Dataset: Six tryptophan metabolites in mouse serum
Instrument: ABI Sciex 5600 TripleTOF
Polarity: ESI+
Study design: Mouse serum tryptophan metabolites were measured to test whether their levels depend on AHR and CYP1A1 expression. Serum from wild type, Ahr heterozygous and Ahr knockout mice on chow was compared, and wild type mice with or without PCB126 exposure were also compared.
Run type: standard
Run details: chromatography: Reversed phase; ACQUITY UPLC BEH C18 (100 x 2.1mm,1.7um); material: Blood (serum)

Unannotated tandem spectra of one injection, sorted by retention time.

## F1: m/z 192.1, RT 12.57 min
strong (>30%): 174.1 130.1 129.1 105.1
medium (5-30%): 192.1 132.9 74.0 55.9

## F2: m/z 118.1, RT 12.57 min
strong (>30%): 118.1 72.9 58.1
medium (5-30%): 89.9 76.9 71.9 61.9 59.9 59.1 55.9 55.9
weak (<5%): 60.6 57.9 56.9

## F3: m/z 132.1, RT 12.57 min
strong (>30%): 90.9 72.9 62.9
medium (5-30%): 114.0 104.0 104.0 90.9 89.9 73.9 71.9 55.9

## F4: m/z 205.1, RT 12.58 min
strong (>30%): 205.1 187.1 159.1 149.0 149.0 145.1 129.1 128.1 123.1 115.1 105.1

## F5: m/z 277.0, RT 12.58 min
strong (>30%): 277.2 277.1 235.2
medium (5-30%): 277.1 277.1 203.1 183.0 179.1 173.0 159.1 159.1 135.1 131.1
weak (<5%): 259.1 235.9 231.1 217.9 201.1 173.1 153.1 128.1 57.1

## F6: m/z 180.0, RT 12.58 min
strong (>30%): 180.1 180.1 108.1
medium (5-30%): 135.1

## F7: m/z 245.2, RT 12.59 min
strong (>30%): 245.2 245.1 245.1 245.1 227.2
medium (5-30%): 245.2 245.1 245.1 245.1 199.1 185.9 181.2 74.9 55.9
weak (<5%): 91.1 79.1 67.1

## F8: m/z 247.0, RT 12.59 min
strong (>30%): 247.1
medium (5-30%): 247.2 246.9
weak (<5%): 179.1 163.1 133.1 124.1 95.1 59.0 57.0

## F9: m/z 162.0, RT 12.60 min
strong (>30%): 162.1 116.1 73.0
medium (5-30%): 162.1 162.1 147.1 146.1 146.1 144.1 72.8 70.1
weak (<5%): 57.9

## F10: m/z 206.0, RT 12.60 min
strong (>30%): 160.1

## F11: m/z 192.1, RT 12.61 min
strong (>30%): 192.1 192.1 191.9 174.1 146.1 134.1
medium (5-30%): 150.9 132.9 131.1 74.0 73.0

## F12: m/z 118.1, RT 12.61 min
strong (>30%): 118.1 72.9 58.1
medium (5-30%): 89.9 76.9 71.9 61.9 59.9 59.1 55.9
weak (<5%): 57.9
